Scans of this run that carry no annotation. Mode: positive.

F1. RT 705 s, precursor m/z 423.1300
(149.0228 12)
(193.0488 69)
(237.0748 56)
(255.0852 7)
(281.1009 100)
(335.0739 4)
(343.0792 4)
(379.1006 13)

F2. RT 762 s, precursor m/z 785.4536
(671.4048 6)
(689.4125 14)
(707.4250 37)
(725.4333 100)
(767.4418 15)
(785.4554 90)

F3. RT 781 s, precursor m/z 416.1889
(91.0565 3)
(163.0375 4)
(249.0755 6)
(250.0726 4)
(267.0845 7)
(293.1007 100)
(297.2406 4)
(324.0919 77)
(359.0267 25)
(398.1118 14)

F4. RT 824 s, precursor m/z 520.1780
(149.0225 8)
(193.0482 7)
(208.0678 6)
(295.1183 6)
(296.1203 7)
(305.1000 7)
(306.1020 6)
(404.1023 8)
(404.1740 26)
(520.1854 100)

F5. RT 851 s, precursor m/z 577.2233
(117.0540 3)
(227.0519 24)
(255.0469 3)
(255.0830 7)
(325.1245 28)
(351.1417 3)
(403.1715 3)
(461.1406 10)
(505.3334 11)
(577.2286 100)

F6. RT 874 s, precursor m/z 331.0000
(98.9837 100)
(116.9943 12)
(174.9916 9)
(176.9885 17)

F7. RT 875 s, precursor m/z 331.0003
(98.9836 100)
(116.9942 12)
(174.9916 9)
(176.9885 18)

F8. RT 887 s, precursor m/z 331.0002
(98.9837 100)
(116.9943 13)
(140.0107 3)
(174.9919 8)
(176.9886 14)
(238.0533 4)
(271.1692 3)
(285.1837 5)
(313.1787 6)

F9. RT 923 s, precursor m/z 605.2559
(149.0231 27)
(189.0546 10)
(193.0490 16)
(207.0640 19)
(217.0861 10)
(255.0858 15)
(293.1379 47)
(295.1170 35)
(489.1699 13)
(605.2513 100)

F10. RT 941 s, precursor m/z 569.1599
(101.0599 2)
(149.0233 3)
(171.0045 2)
(305.0633 33)
(305.0991 15)
(403.1324 30)
(403.1763 16)
(425.0833 20)
(453.1150 12)
(569.1684 100)

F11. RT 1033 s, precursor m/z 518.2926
(73.0280 4)
(193.0488 28)
(237.0746 6)
(253.0696 7)
(255.0856 4)
(265.0697 42)
(279.0853 100)
(281.1010 23)
(323.1113 51)
(340.1372 6)

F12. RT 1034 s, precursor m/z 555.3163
(203.0220 22)
(221.0325 38)
(297.1349 5)
(315.1467 31)
(331.0687 6)
(333.1573 100)
(338.1627 4)
(351.1676 5)
(356.1730 6)
(443.1936 11)

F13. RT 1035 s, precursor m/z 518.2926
(193.0487 24)
(265.0696 67)
(279.0851 100)
(281.1009 16)
(286.8279 9)
(306.1653 27)
(323.1118 53)
(359.9895 8)
(491.6816 10)
(518.2943 47)

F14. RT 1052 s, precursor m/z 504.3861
(313.2723 1)
(341.2674 1)
(413.2870 1)
(504.3860 100)

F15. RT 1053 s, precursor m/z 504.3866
(313.2725 2)
(341.2681 1)
(413.2890 1)
(504.3887 100)

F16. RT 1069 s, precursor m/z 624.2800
(156.1015 6)
(434.2617 6)
(490.2896 6)
(508.3003 23)
(525.3177 5)
(526.3107 100)
(588.2658 5)
(606.2777 10)
(624.2858 33)

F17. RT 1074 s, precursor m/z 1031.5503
(65.9292 4)
(193.1901 4)
(438.7215 5)
(484.0718 4)
(636.5534 4)
(775.7792 4)
(789.4405 13)
(969.5547 7)
(1013.5396 55)
(1031.5519 100)

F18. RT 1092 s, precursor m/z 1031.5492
(71.9061 8)
(109.9685 8)
(234.7525 8)
(460.1731 10)
(576.7501 8)
(607.2545 10)
(728.3335 12)
(995.5270 12)
(1013.5458 68)
(1031.5511 100)

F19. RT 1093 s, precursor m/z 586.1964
(101.0587 5)
(135.0806 4)
(149.0228 14)
(184.9452 4)
(193.0490 5)
(202.9111 100)
(207.0645 4)
(209.1166 11)
(217.0851 6)
(526.2733 4)

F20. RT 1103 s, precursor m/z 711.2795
(151.0756 4)
(195.0629 12)
(281.0989 53)
(367.1356 100)
(453.1719 75)
(539.2085 45)
(625.2469 17)
(711.2767 56)

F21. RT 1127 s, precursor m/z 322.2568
(97.1009 67)
(133.1010 36)
(153.9279 39)
(166.8137 38)
(209.1647 85)
(220.0388 35)
(254.0733 40)
(290.1555 38)
(294.1875 37)
(304.2350 100)

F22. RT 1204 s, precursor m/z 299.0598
(56.0665 72)
(116.0374 84)
(130.1511 81)
(161.0786 90)
(196.1126 88)
(200.7645 100)
(253.7839 77)
(283.0481 93)
(290.3627 86)
(295.3684 92)

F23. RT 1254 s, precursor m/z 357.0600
(91.0568 100)
(93.0537 20)
(114.0728 17)
(270.9748 31)
(285.0085 17)
(286.0096 10)
(287.0069 59)
(288.9852 25)
(303.0187 13)
(305.0170 46)

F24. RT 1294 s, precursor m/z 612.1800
(91.0568 44)
(167.0549 31)
(239.0941 55)
(241.0910 25)
(299.0606 38)
(301.0584 32)
(355.0686 57)
(356.0695 37)
(357.0666 100)
(375.0773 21)

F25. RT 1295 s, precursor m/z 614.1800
(91.0568 51)
(167.0547 28)
(239.0939 39)
(240.0947 24)
(241.0910 51)
(301.0581 51)
(356.0696 26)
(357.0663 100)
(358.0668 47)
(359.0640 67)

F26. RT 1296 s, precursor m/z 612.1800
(91.0569 48)
(167.0549 31)
(239.0942 54)
(241.0912 25)
(299.0606 38)
(301.0584 32)
(355.0687 56)
(356.0695 37)
(357.0668 100)
(375.0771 21)

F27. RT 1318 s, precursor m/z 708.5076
(262.2510 3)
(439.2011 9)
(495.2633 100)
(551.3256 96)
(607.3879 30)
(663.4473 4)

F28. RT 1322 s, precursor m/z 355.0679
(73.0463 7)
(91.0568 100)
(109.0676 5)
(114.0728 24)
(268.9772 36)
(285.0086 75)
(286.9877 30)
(303.0191 53)
(304.9987 6)
(355.0692 78)

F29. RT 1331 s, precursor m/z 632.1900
(91.0568 29)
(223.0633 61)
(224.0632 23)
(225.0598 27)
(299.0593 52)
(300.0606 29)
(301.0580 51)
(355.0690 59)
(356.0689 31)
(357.0659 100)

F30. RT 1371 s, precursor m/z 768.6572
(97.1006 5)
(111.1161 3)
(126.0545 16)
(348.3254 3)
(376.3195 100)
(768.6575 67)

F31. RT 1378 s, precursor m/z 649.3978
(175.1114 8)
(307.1083 10)
(331.1087 12)
(363.1707 50)
(387.1706 86)
(419.2332 8)
(481.2125 25)
(495.2636 13)
(537.2745 100)
(593.3372 28)

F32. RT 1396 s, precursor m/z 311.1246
(142.9381 100)
(160.9487 9)
(311.1250 56)

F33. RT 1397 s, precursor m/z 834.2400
(91.0569 31)
(167.0548 63)
(239.0943 92)
(299.0605 100)
(300.0614 42)
(301.0585 44)
(355.0683 91)
(356.0691 39)
(357.0668 49)
(359.0268 51)

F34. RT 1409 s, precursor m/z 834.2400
(167.0549 60)
(239.0943 83)
(299.0610 100)
(300.0612 38)
(301.0588 45)
(355.0690 77)
(356.0698 35)
(357.0670 63)
(359.0278 47)
(361.0254 30)

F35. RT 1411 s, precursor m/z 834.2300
(91.0568 36)
(167.0548 66)
(239.0941 83)
(299.0604 100)
(300.0606 31)
(301.0587 40)
(355.0684 73)
(356.0697 39)
(357.0669 58)
(359.0267 45)

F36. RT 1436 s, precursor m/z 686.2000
(91.0569 50)
(167.0550 37)
(225.0424 30)
(239.0943 46)
(299.0609 20)
(355.0687 20)
(357.0669 31)
(359.0273 87)
(360.0281 51)
(361.0255 100)

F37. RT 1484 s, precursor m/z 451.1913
(232.0752 20)
(233.0826 30)
(246.0905 39)
(247.0981 21)
(260.1059 11)
(288.1374 13)
(348.1818 13)
(423.1317 26)
(428.1369 22)
(446.1478 100)

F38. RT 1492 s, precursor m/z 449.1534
(383.0953 13)
(401.1080 5)
(403.1201 15)
(406.1092 3)
(408.1268 7)
(421.1330 100)
(426.1381 42)
(439.1406 3)
(444.1491 40)
(449.1530 16)

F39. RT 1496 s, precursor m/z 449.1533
(126.1235 6)
(175.8374 6)
(221.1455 6)
(322.9972 6)
(356.9951 6)
(383.0974 23)
(403.1226 23)
(421.1328 100)
(426.1379 29)
(444.1497 51)

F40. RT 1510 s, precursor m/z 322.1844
(157.0492 34)
(209.1649 12)
(221.9127 24)
(222.9445 15)
(226.8933 38)
(249.9096 16)
(252.8722 100)
(270.8831 11)
(275.8875 39)
(293.9006 20)

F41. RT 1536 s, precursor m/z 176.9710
(128.9501 16)
(135.0802 5)
(146.9607 27)
(149.0227 100)
(149.0595 5)
(149.0950 9)
(153.9361 14)
(159.0799 11)
(171.9470 6)
(176.9709 16)

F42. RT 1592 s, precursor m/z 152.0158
(110.0602 1)
(124.0750 1)
(152.0161 100)

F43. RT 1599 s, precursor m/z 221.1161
(111.0800 9)
(149.0228 22)
(161.0956 16)
(165.0540 24)
(175.0742 10)
(175.1109 15)
(179.1063 25)
(203.0695 10)
(203.1058 16)
(221.1145 100)

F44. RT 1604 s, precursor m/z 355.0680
(91.0569 100)
(114.0726 14)
(268.9775 29)
(276.7497 4)
(285.0088 69)
(286.9885 26)
(293.1538 6)
(303.0200 37)
(339.0331 6)
(355.0686 63)

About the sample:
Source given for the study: environmental samples
Mass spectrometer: LTQ Orbitrap Elite
Extract: solid phase extraction, PPL 200 mg
Material: bulk seawater dissolved organic matter
Study: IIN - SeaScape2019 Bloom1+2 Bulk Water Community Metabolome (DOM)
